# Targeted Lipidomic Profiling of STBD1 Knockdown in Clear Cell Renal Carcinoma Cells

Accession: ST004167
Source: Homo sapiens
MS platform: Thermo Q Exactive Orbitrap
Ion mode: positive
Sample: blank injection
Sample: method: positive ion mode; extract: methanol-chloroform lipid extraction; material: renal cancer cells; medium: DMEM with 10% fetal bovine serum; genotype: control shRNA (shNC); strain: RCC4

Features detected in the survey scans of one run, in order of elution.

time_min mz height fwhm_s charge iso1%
11.22 675.5329 2.8e4 7 - -
11.22 867.6676 2.8e4 23 - -
11.22 802.5759 2.2e4 18 - -
11.25 802.6332 2.4e5 18 1 50
11.25 806.6492 1.9e5 8 1 48
11.25 754.5759 1.5e5 10 1 43
11.25 828.6489 1.1e5 17 1 47
11.25 660.6782 3.6e4 10 1 33
11.25 490.4461 2.6e4 13 - -
11.25 850.6303 2.1e4 10 - -
11.28 651.6770 3.9e5 7 1 46
11.28 780.6334 3.1e5 7 1 45
11.28 758.6513 1.4e5 7 1 47
11.28 1108.7734 1.2e5 7 1 66
11.28 1130.7555 1.1e5 7 1 65
11.28 794.6045 9.3e4 17 1 54
11.28 784.6675 8.1e4 7 - -
11.28 536.6139 6.9e4 7 - -
11.28 824.6153 4.6e4 20 1 51
11.28 668.6554 4.3e4 7 - -
11.28 399.3090 1.7e4 25 - -
11.31 717.5651 1.3e5 8 - -
11.31 731.7149 6.3e4 10 1 49
11.31 1267.8645 6.2e4 7 1 69
11.31 712.6103 5.4e4 7 1 42
11.31 1289.8464 4.9e4 7 - -
11.31 713.7046 2.6e4 13 - -
11.31 649.5409 2.3e4 7 - -
11.33 806.6074 3.4e5 8 1 50
11.33 691.5283 1.5e5 8 - -
11.33 828.5914 8.1e4 10 1 55
11.33 850.5718 6.8e4 8 1 63
11.33 708.5097 3.2e4 15 - -
11.33 918.5587 2.0e4 7 - -
11.39 618.5804 3.3e5 7 1 38
11.39 818.6491 2.0e5 8 1 50
11.39 778.6559 3.4e4 7 - -
11.39 261.1310 2.5e4 43 - -
11.39 810.6821 2.2e4 20 - -
11.39 410.8568 1.8e4 23 - -
11.39 313.2011 1.7e4 21 - -
11.42 850.6707 1.3e5 18 1 53
11.42 796.6662 6.3e4 7 1 55
11.42 783.6093 2.1e4 17 - -
11.44 704.5596 2.0e5 8 1 47
11.44 726.5410 5.0e4 8 - -
11.44 748.5248 2.7e4 8 - -
11.44 918.6954 2.1e4 28 - -
11.44 892.6793 2.0e4 17 - -
11.44 234.1853 1.9e4 13 - -
11.44 854.5796 1.9e4 15 - -
11.44 279.1955 1.8e4 20 - -
11.44 307.1904 1.8e4 31 - -
11.47 770.6043 2.9e5 18 1 46
11.47 785.2335 1.8e5 7 1 78
11.47 756.5912 9.0e4 24 - -
11.47 480.5142 6.9e4 7 - -
11.47 864.6068 6.1e4 15 1 50
11.47 838.5921 5.7e4 17 1 44
11.47 792.6327 5.6e4 8 - -
11.47 824.6555 5.3e4 13 - -
11.47 790.5621 3.9e4 65 - -
11.47 778.5718 2.7e4 21 - -
11.47 855.5819 2.1e4 8 - -
11.50 954.7253 1.7e5 7 1 57
11.50 842.5269 1.3e5 10 1 46
11.50 630.6190 1.3e5 7 1 46
11.50 593.4551 1.2e5 8 - -
11.50 693.5397 9.1e4 7 - -
11.50 369.3518 7.3e4 8 - -
11.50 1062.7050 6.9e4 7 - -
11.50 648.6295 6.7e4 7 1 58
11.50 832.6644 6.1e4 13 1 41
11.50 910.5132 5.6e4 10 1 52
11.50 832.4976 5.4e4 10 1 49
11.50 589.5562 4.8e4 10 - -
11.50 812.5916 4.2e4 7 - -
11.50 654.5803 3.8e4 7 - -
11.50 709.5160 3.2e4 7 - -
11.50 836.5093 3.0e4 13 - -
11.50 681.6877 2.4e4 40 - -
11.50 859.5164 2.3e4 7 - -
11.50 232.1156 1.9e4 21 - -
11.50 932.5947 1.8e4 15 - -
11.50 206.1541 1.8e4 25 - -
11.53 774.5400 3.6e5 10 1 46
11.53 808.6218 1.2e5 10 1 47
11.53 677.5701 9.6e4 10 1 50
11.53 480.3092 4.0e4 10 - -
11.53 831.6951 3.7e4 8 1 44
11.53 801.6890 3.5e4 13 - -
11.53 462.2981 2.9e4 7 - -
11.53 830.6045 2.9e4 8 - -
11.53 900.4861 2.4e4 10 - -
11.53 978.5020 2.1e4 8 - -
11.53 852.5880 1.9e4 8 - -
11.53 781.5942 1.9e4 8 - -
11.55 946.7201 3.3e5 7 1 53
11.55 968.7018 3.3e5 7 1 57
11.55 928.7087 7.4e4 7 - -
11.55 822.6364 3.1e4 29 - -
11.55 453.3984 2.1e4 74 - -
11.55 310.2360 1.9e4 33 - -
11.55 723.5319 1.7e4 23 - -
11.58 406.3294 2.8e5 415 1 29
11.58 800.6530 1.4e5 24 1 53
11.58 644.5963 8.1e4 7 1 42
11.58 649.4552 7.7e4 5 - -
11.58 719.5585 5.4e4 7 - -
11.58 721.4542 4.8e4 7 - -
11.58 428.3852 4.2e4 13 - -
11.58 280.2636 2.2e4 67 - -
11.58 399.3473 1.8e4 70 - -
11.58 220.1697 1.7e4 53 - -
11.58 299.1854 1.7e4 36 - -
11.61 665.6926 3.6e5 8 1 49
11.61 659.4843 2.5e5 8 1 42
11.61 706.5752 2.3e5 8 1 39
11.61 651.5325 1.9e5 8 1 49
11.61 551.5041 1.5e5 8 - -
11.61 1136.8054 1.3e5 7 1 64
11.61 1158.7875 1.0e5 7 1 63
11.61 728.5575 6.8e4 8 - -
11.61 586.5413 6.3e4 7 1 41
11.61 873.6422 4.7e4 16 - -
11.61 653.4668 4.7e4 7 - -
11.61 302.3055 3.6e4 84 - -
11.61 562.4027 2.4e4 8 - -
11.61 576.4185 2.4e4 24 - -
11.61 791.5653 2.3e4 60 - -
11.61 708.5126 2.2e4 16 - -
11.61 442.4009 2.1e4 11 - -
11.61 575.5025 1.9e4 13 - -
11.64 1186.0201 1.4e5 8 1 58
11.64 757.5951 4.9e4 21 - -
11.64 895.6284 4.2e4 27 - -
11.64 893.6263 3.6e4 15 - -
11.64 971.6418 2.5e4 11 - -
11.64 961.6142 2.0e4 6 - -
11.64 897.6366 1.7e4 8 - -
11.66 903.6551 8.8e4 13 1 53
11.66 1110.7879 4.9e4 6 - -
11.66 758.6050 4.0e4 26 - -
11.66 794.6444 2.2e4 26 - -
11.69 633.4863 3.5e5 8 1 42
11.69 846.6231 2.0e5 15 1 52
11.69 754.5723 1.9e5 11 1 49
11.69 662.5724 1.5e5 6 - -
11.69 651.5550 1.1e5 6 1 44
11.69 776.5548 9.9e4 11 1 45
11.69 683.5021 9.2e4 6 - -
11.69 1212.0360 7.5e4 6 - -
11.69 685.4999 7.3e4 8 1 43
11.69 872.6394 6.5e4 16 - -
11.69 612.5571 4.8e4 8 1 45
11.69 890.5868 4.6e4 15 1 56
11.69 877.6405 3.8e4 6 - -
11.69 675.4707 2.4e4 6 - -
11.69 661.6139 2.2e4 14 - -
11.69 663.6769 2.1e4 28 - -
11.69 336.3261 2.0e4 34 - -
11.69 912.5691 1.9e4 13 - -
11.69 482.8562 1.7e4 18 - -
11.69 214.2529 1.7e4 44 - -
11.72 739.7169 2.7e5 8 1 58
11.72 693.5660 1.8e5 10 1 44
11.72 693.5425 1.5e5 6 - -
11.72 809.6522 1.5e5 11 1 56
11.72 625.6420 9.7e4 8 1 48
11.72 812.6169 7.7e4 13 1 51
11.72 868.6055 7.4e4 15 1 55
11.72 591.5718 4.0e4 11 - -
11.72 337.8501 2.5e4 8 - -
11.74 716.7344 4.6e4 8 - -
11.74 880.6028 2.2e4 10 - -
11.74 272.9444 1.8e4 14 - -
11.74 410.8568 1.7e4 16 - -
11.77 659.5018 2.0e5 10 1 44
11.77 838.6307 1.3e5 19 1 45
11.77 638.5731 6.9e4 8 1 44
11.77 339.2896 5.7e4 24 - -
11.77 906.6180 3.5e4 14 1 76
11.77 1456.4421 2.7e4 8 1 117
11.80 842.6646 3.7e5 19 1 58
11.80 820.6639 9.3e4 7 1 52
11.80 864.6463 5.8e4 18 1 47
11.80 798.6825 4.7e4 7 - -
11.80 771.6388 2.5e4 8 - -
11.80 893.6826 1.8e4 11 - -
11.80 225.1849 1.7e4 103 - -
11.82 550.6296 1.9e5 7 1 44
11.82 932.6339 1.8e4 11 - -
11.88 974.7518 2.3e5 6 1 59
11.88 996.7335 2.1e5 6 1 61
11.88 637.6616 8.5e4 6 1 44
11.88 650.6440 7.0e4 8 1 54
11.88 704.6171 3.2e4 6 - -
11.90 642.5804 3.1e5 6 1 44
11.90 602.5882 1.1e5 18 - -
11.90 651.5545 1.0e5 6 - -
11.90 620.5982 8.9e4 8 1 51
11.90 698.2556 7.4e4 6 1 56
11.90 634.6146 2.7e4 11 - -
11.90 296.2303 1.8e4 59 - -
11.93 848.6379 3.9e5 6 1 59
11.93 630.6187 2.9e5 6 1 47
11.93 576.5722 2.1e5 6 1 47
11.93 648.6290 1.7e5 8 1 52
11.93 594.5827 1.6e5 6 1 47
11.93 948.7356 1.6e5 6 1 65
11.93 900.6516 1.2e5 8 1 62
11.93 970.7179 1.1e5 6 1 66
11.93 890.6246 1.0e5 6 1 52
11.93 748.5851 5.2e4 8 1 58
11.93 669.5435 4.6e4 11 - -
11.93 469.3932 2.4e4 24 - -
11.96 868.6799 6.6e4 16 1 56
11.96 473.2649 5.7e4 11 - -
11.96 894.6309 4.7e4 10 - -
11.96 258.2793 2.5e4 40 - -
11.96 762.6382 2.5e4 34 - -
11.96 734.5697 1.8e4 49 - -
11.98 800.6182 2.0e5 13 1 49
11.98 604.6036 1.5e5 8 1 41
11.98 822.6271 1.3e5 8 1 58
11.98 677.5701 1.2e5 8 1 44
11.98 466.4985 1.1e5 6 - -
11.98 622.6140 1.0e5 8 - -
11.98 732.5532 1.9e4 59 - -
11.98 502.3747 1.7e4 36 - -
12.01 774.6013 2.9e5 11 1 47
12.01 874.6365 7.9e4 8 - -
12.01 796.5831 6.8e4 13 1 51
12.01 864.6073 6.3e4 8 1 48
12.01 744.5909 4.9e4 13 1 35
12.01 844.5807 4.0e4 11 - -
12.01 690.6515 3.1e4 8 - -
12.01 776.8087 2.3e4 57 - -
12.01 886.5527 2.1e4 8 - -
12.01 721.5078 2.0e4 36 - -
12.01 633.5822 1.9e4 10 - -
12.01 546.4012 1.7e4 41 - -
12.01 279.1957 1.7e4 25 - -
12.01 912.5690 1.7e4 11 - -
12.01 672.5268 1.7e4 108 - -
12.04 646.6141 2.8e5 8 1 50
12.04 628.6036 2.8e5 8 1 47
12.04 669.6656 1.5e5 8 1 60
12.04 684.5699 6.7e4 6 1 50
12.04 818.5638 4.4e4 11 1 53
12.04 858.6808 3.8e4 6 - -
12.04 782.6061 2.7e4 10 - -
12.04 788.6538 2.1e4 20 - -
12.06 642.5809 2.9e5 8 1 42
12.06 837.6830 1.7e5 13 1 60
12.06 687.6570 5.1e4 6 - -
12.06 603.5917 4.3e4 16 - -
12.06 905.6709 3.5e4 12 1 53
12.06 610.6142 3.3e4 6 - -
12.09 960.7375 5.0e4 7 - -
12.09 982.7178 4.7e4 7 1 56
12.09 822.5985 3.6e4 10 - -
12.09 808.6228 1.7e4 8 - -
12.12 779.5121 1.6e5 8 1 55
12.12 675.5340 2.8e4 7 - -
12.12 537.6093 2.4e4 8 - -
12.12 826.6329 2.4e4 13 1 49
12.15 789.6865 1.4e5 13 1 50
12.17 605.5131 4.8e4 7 - -
12.17 685.5189 4.2e4 8 - -
12.17 563.6251 2.1e4 7 - -
12.17 388.9079 2.0e4 58 - -
12.20 669.5446 1.5e5 8 1 45
12.20 664.5892 3.1e4 8 - -
12.20 1199.8152 2.0e4 7 - -
12.20 647.5027 2.0e4 9 - -
12.20 651.6777 1.8e4 7 - -
12.23 631.5289 6.6e4 10 1 45
12.23 827.7039 2.3e4 20 1 55
12.26 649.6977 2.6e4 13 - -
12.29 668.6560 2.0e5 8 1 42
12.29 644.5962 1.1e5 8 - -
12.29 801.6866 9.1e4 13 1 46
12.29 622.6142 8.5e4 8 1 52
12.29 690.6379 6.9e4 7 - -
12.29 657.5447 2.9e4 10 - -
12.31 650.6453 2.6e5 8 1 46
12.31 618.5803 1.4e5 7 1 43
12.31 596.5984 1.4e5 7 1 50
12.31 850.6546 1.1e5 7 - -
12.31 632.6347 8.8e4 8 1 46
12.31 1118.7938 7.8e4 8 1 84
12.31 677.5486 7.7e4 7 1 45
12.31 902.6681 5.3e4 10 - -
12.31 830.6651 2.1e4 18 - -
12.31 974.7521 1.7e4 7 - -
12.34 508.5459 6.4e4 7 1 38
12.34 593.5986 5.2e4 8 - -
12.34 683.6820 5.1e4 7 - -
12.34 615.5806 3.3e4 12 - -
12.37 624.6292 1.8e5 8 1 46
12.37 294.9393 2.7e4 67 - -
12.37 856.6799 2.3e4 16 - -
12.37 328.2566 2.2e4 66 - -
12.37 421.3526 1.8e4 15 - -
12.37 307.1902 1.7e4 67 - -
12.40 873.2677 2.4e5 8 1 87
12.40 688.6214 8.5e4 7 - -
12.40 648.6291 7.8e4 8 1 43
12.40 670.6115 6.5e4 13 1 44
12.40 207.9314 3.6e4 6 - -
12.40 353.2681 2.4e4 25 - -
12.40 342.8688 1.8e4 38 - -
12.40 265.2526 1.8e4 88 - -
12.40 221.1900 1.7e4 41 - -
12.40 413.3247 1.7e4 53 - -
12.42 656.5957 3.4e5 8 1 42
12.42 831.2448 1.3e5 6 - -
12.42 634.6139 1.1e5 6 - -
12.42 616.6033 1.1e5 8 1 48
12.42 833.1598 5.8e4 6 - -
12.42 800.6537 5.7e4 20 1 71
12.42 635.6818 3.5e4 6 - -
12.42 399.3086 3.0e4 54 - -
12.42 281.2111 2.9e4 10 - -
12.42 901.6694 2.8e4 10 - -
12.42 566.8891 2.7e4 41 - -
12.42 640.6247 2.6e4 11 - -
12.42 718.6317 2.4e4 6 - -
12.42 354.8948 2.3e4 20 - -
12.42 271.1539 2.2e4 17 - -
12.42 305.1573 2.1e4 28 - -
12.42 497.4249 2.0e4 79 - -
12.42 443.3351 1.9e4 36 - -
12.42 207.1744 1.8e4 62 - -
12.42 814.6904 1.8e4 10 - -
12.42 447.9044 1.7e4 28 - -
12.45 846.6781 1.7e5 10 1 50
12.45 779.5109 1.3e5 8 1 46
12.45 824.6993 5.1e4 7 - -
12.45 695.5605 4.6e4 10 1 39
12.48 630.5807 5.6e4 7 - -
12.53 798.6832 1.8e5 7 1 49
12.53 852.6911 1.0e5 7 1 58
12.53 780.6721 7.6e4 7 1 63
12.53 830.7099 6.5e4 7 1 56
12.53 780.5890 5.0e4 13 1 46
12.53 1000.7685 4.1e4 8 - -
12.53 1022.7497 3.8e4 7 1 61
12.56 679.5866 1.9e5 7 1 46
12.56 758.6068 1.6e5 13 1 47
12.56 802.5709 3.3e4 12 1 52
12.59 721.5711 4.1e4 5 - -
12.59 804.6751 2.2e4 21 - -
12.59 737.5472 1.9e4 10 - -
12.62 956.7412 1.9e5 7 1 60
12.62 632.6351 1.4e5 8 1 45
12.62 508.5461 9.2e4 7 - -
12.62 1064.7215 9.0e4 7 - -
12.62 650.6457 7.1e4 7 - -
12.62 1054.6933 6.5e4 7 - -
12.65 577.5175 3.6e5 7 1 36
12.65 663.7129 7.8e4 7 - -
12.65 656.5966 6.1e4 11 - -
12.67 603.5329 1.9e5 13 1 47
12.67 720.7344 1.2e5 6 - -
12.67 1138.8194 9.5e4 6 1 71
12.67 776.6532 7.7e4 25 1 47
12.67 619.6121 7.5e4 6 - -
12.67 1160.8011 6.7e4 6 1 70
12.67 641.5952 4.1e4 6 - -
12.67 226.1801 3.9e4 59 - -
12.67 621.6663 2.4e4 6 - -
12.67 412.8535 2.1e4 39 - -
12.67 824.6499 1.8e4 13 - -
12.67 537.5231 1.7e4 13 - -
12.70 635.5015 3.9e5 10 1 42
12.70 687.5145 3.6e5 6 1 48
12.70 579.5355 1.4e5 8 1 52
12.70 681.4992 9.5e4 6 - -
12.70 646.6113 8.8e4 8 1 47
12.70 679.5627 8.6e4 6 1 39
12.70 755.5029 7.2e4 6 - -
12.70 220.9345 6.8e4 23 - -
12.70 430.9141 6.5e4 26 - -
12.70 1200.0715 5.4e4 6 1 68
12.70 749.4858 5.3e4 6 - -
12.70 704.5050 4.8e4 6 - -
12.70 502.3171 4.7e4 11 - -
12.70 745.4747 4.7e4 6 - -
12.70 414.8683 4.3e4 36 - -
12.70 653.5487 4.0e4 8 - -
12.70 488.8727 3.8e4 13 - -
12.70 762.4630 3.6e4 6 - -
12.70 488.3010 3.4e4 13 - -
12.70 739.4847 3.3e4 6 - -
12.70 576.4184 3.3e4 11 - -
12.70 722.5294 2.5e4 16 - -
12.70 416.8653 2.5e4 16 - -
12.70 268.2271 2.4e4 16 - -
